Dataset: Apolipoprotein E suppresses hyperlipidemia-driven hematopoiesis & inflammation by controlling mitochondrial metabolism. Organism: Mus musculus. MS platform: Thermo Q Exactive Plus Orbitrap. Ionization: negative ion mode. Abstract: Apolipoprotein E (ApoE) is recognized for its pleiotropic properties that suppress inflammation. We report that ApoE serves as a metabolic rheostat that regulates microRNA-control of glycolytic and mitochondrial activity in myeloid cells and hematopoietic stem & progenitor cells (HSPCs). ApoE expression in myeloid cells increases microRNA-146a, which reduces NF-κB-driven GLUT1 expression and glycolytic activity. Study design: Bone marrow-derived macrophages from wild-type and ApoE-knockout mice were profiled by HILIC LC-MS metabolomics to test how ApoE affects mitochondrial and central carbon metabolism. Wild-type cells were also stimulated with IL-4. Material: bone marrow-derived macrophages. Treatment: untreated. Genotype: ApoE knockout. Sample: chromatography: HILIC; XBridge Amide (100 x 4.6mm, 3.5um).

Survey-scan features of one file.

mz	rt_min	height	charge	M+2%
401.3279	3.07	1.1e5	-	-
286.9122	3.07	1.0e5	-	-
359.0481	3.07	1.0e5	-	-
415.3075	3.09	7.5e5	1	-
172.9916	3.09	7.3e5	-	-
273.1709	3.09	4.7e5	-	-
339.3275	3.09	2.9e5	-	-
307.1225	3.09	2.6e5	-	-
365.3432	3.09	2.5e5	-	-
785.4806	3.09	2.0e5	-	-
194.0825	3.09	2.0e5	-	-
181.1601	3.09	2.0e5	-	-
413.2919	3.09	1.7e5	-	-
371.2446	3.09	1.6e5	-	-
412.3439	3.09	1.6e5	-	-
345.1495	3.09	1.5e5	-	-
309.1018	3.09	1.5e5	-	-
310.0605	3.09	1.4e5	-	-
399.2761	3.09	1.3e5	-	-
171.8318	3.09	1.2e5	-	-
295.1224	3.09	1.1e5	-	-
283.1918	3.09	1.1e5	-	-
86.0252	3.09	7.4e4	-	-
183.0050	3.12	9.7e5	-	-
162.9826	3.12	7.1e5	-	-
228.0186	3.12	5.9e5	-	-
257.1762	3.12	3.9e5	-	-
265.1116	3.12	3.5e5	-	-
359.2962	3.12	2.8e5	-	-
191.1080	3.12	2.0e5	-	-
259.1117	3.12	1.5e5	-	-
297.2802	3.15	6.7e5	1	-
269.1761	3.15	6.2e5	-	-
243.1603	3.15	6.0e5	-	-
283.0800	3.15	5.9e5	-	-
195.0699	3.15	5.4e5	-	-
293.1068	3.15	3.2e5	-	-
355.2649	3.15	3.1e5	-	-
357.2807	3.15	2.9e5	-	-
200.0123	3.15	2.8e5	-	-
